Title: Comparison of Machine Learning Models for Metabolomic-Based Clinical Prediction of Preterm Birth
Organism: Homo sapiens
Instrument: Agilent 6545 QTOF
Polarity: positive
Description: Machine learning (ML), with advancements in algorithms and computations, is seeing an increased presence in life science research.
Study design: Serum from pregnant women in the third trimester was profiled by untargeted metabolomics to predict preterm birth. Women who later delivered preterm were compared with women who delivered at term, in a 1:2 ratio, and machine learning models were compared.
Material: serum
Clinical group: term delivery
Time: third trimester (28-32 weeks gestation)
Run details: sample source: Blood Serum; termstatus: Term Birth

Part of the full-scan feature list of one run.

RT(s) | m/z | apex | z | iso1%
253 | 193.143 | 1.4e3 | - | -
253 | 291.167 | 6.8e2 | - | -
253 | 407.188 | 8.2e2 | - | -
253 | 213.012 | 7.0e2 | - | -
253 | 197.115 | 5.8e2 | - | -
254 | 214.917 | 3.4e2 | - | -
254 | 364.222 | 4.8e2 | - | -
254 | 116.550 | 4.7e2 | - | -
255 | 415.512 | 2.0e3 | 3 | 64
255 | 311.886 | 1.2e3 | - | -
255 | 235.094 | 1.1e3 | - | -
255 | 622.763 | 7.1e2 | 2 | 59
255 | 312.137 | 6.8e2 | - | -
255 | 625.771 | 5.5e2 | 2 | 77
255 | 116.106 | 5.3e2 | - | -
255 | 123.080 | 4.8e2 | - | -
255 | 269.135 | 4.2e2 | - | -
255 | 727.436 | 4.0e2 | - | -
255 | 614.780 | 1.8e3 | 2 | 69
255 | 402.862 | 1.2e3 | 3 | 50
255 | 287.146 | 7.4e2 | - | -
255 | 420.835 | 4.7e2 | 3 | 66
255 | 158.002 | 3.4e2 | - | -
255 | 626.351 | 1.4e3 | 1 | 33
255 | 653.367 | 1.0e3 | 1 | 37
255 | 812.458 | 6.6e2 | - | -
255 | 278.099 | 6.3e2 | - | -
255 | 610.319 | 5.5e2 | - | -
255 | 251.125 | 3.4e2 | - | -
256 | 353.490 | 6.6e2 | - | -
256 | 202.180 | 4.8e2 | - | -
256 | 504.777 | 4.4e2 | - | -
256 | 521.748 | 4.4e2 | - | -
256 | 580.313 | 4.0e2 | - | -
256 | 136.562 | 3.9e2 | - | -
256 | 601.319 | 3.5e2 | - | -
256 | 347.899 | 1.6e3 | 2 | 32
256 | 450.880 | 1.6e3 | 3 | 72
256 | 229.104 | 1.1e3 | - | -
256 | 434.853 | 7.6e2 | 3 | 58
256 | 697.797 | 6.7e2 | 2 | 66
256 | 468.853 | 6.1e2 | 3 | 71
256 | 372.220 | 4.1e2 | - | -
256 | 326.391 | 4.1e2 | - | -
256 | 705.392 | 1.2e3 | 1 | 41
256 | 348.150 | 1.2e3 | - | -
256 | 635.351 | 1.1e3 | 1 | 65
256 | 326.141 | 7.6e2 | - | -
256 | 694.789 | 6.6e2 | 2 | 70
256 | 253.140 | 3.9e2 | - | -
257 | 811.455 | 1.5e3 | - | -
257 | 520.228 | 1.1e3 | 3 | 94
257 | 643.291 | 1.1e3 | 2 | 66
257 | 670.376 | 1.1e3 | 1 | 44
257 | 525.884 | 9.1e2 | 3 | 49
257 | 394.666 | 7.0e2 | - | -
257 | 421.869 | 5.8e2 | 3 | 99
257 | 950.517 | 4.6e2 | - | -
257 | 654.282 | 4.1e2 | - | -
257 | 249.123 | 4.1e2 | - | -
257 | 478.308 | 3.6e2 | - | -
257 | 258.170 | 3.5e2 | - | -
257 | 512.901 | 1.4e3 | 3 | 75
257 | 434.519 | 1.2e3 | - | -
257 | 779.838 | 8.5e2 | 2 | 85
257 | 303.155 | 8.1e2 | - | -
257 | 765.418 | 6.7e2 | - | -
257 | 723.403 | 5.8e2 | 1 | 49
257 | 787.820 | 3.4e2 | - | -
257 | 223.144 | 1.6e3 | - | -
257 | 394.415 | 8.6e2 | 2 | 44
257 | 361.152 | 5.6e2 | - | -
257 | 177.052 | 5.1e2 | - | -
257 | 714.401 | 4.2e2 | - | -
257 | 557.293 | 3.7e2 | - | -
257 | 267.178 | 3.5e2 | - | -
257 | 538.299 | 3.4e2 | - | -
258 | 186.149 | 1.5e3 | - | -
258 | 700.387 | 9.6e2 | 1 | 40
258 | 525.550 | 9.2e2 | - | -
258 | 314.217 | 8.1e2 | - | -
258 | 208.094 | 5.6e2 | - | -
258 | 297.189 | 4.0e2 | - | -
258 | 273.130 | 3.7e2 | - | -
258 | 825.468 | 3.6e2 | - | -
258 | 210.044 | 4.4e2 | - | -
258 | 207.062 | 3.5e2 | - | -
258 | 737.419 | 1.5e3 | 1 | 36
258 | 238.180 | 1.4e3 | - | -
258 | 227.088 | 1.2e3 | - | -
258 | 552.314 | 8.9e2 | - | -
258 | 400.219 | 6.9e2 | - | -
258 | 555.312 | 3.9e2 | - | -
258 | 89.940 | 3.4e2 | - | -
259 | 441.738 | 6.0e2 | 2 | 62
259 | 529.297 | 4.9e2 | - | -
259 | 513.267 | 4.3e2 | - | -
259 | 169.085 | 3.5e2 | - | -
259 | 256.190 | 2.0e3 | - | -
259 | 191.068 | 1.2e3 | - | -
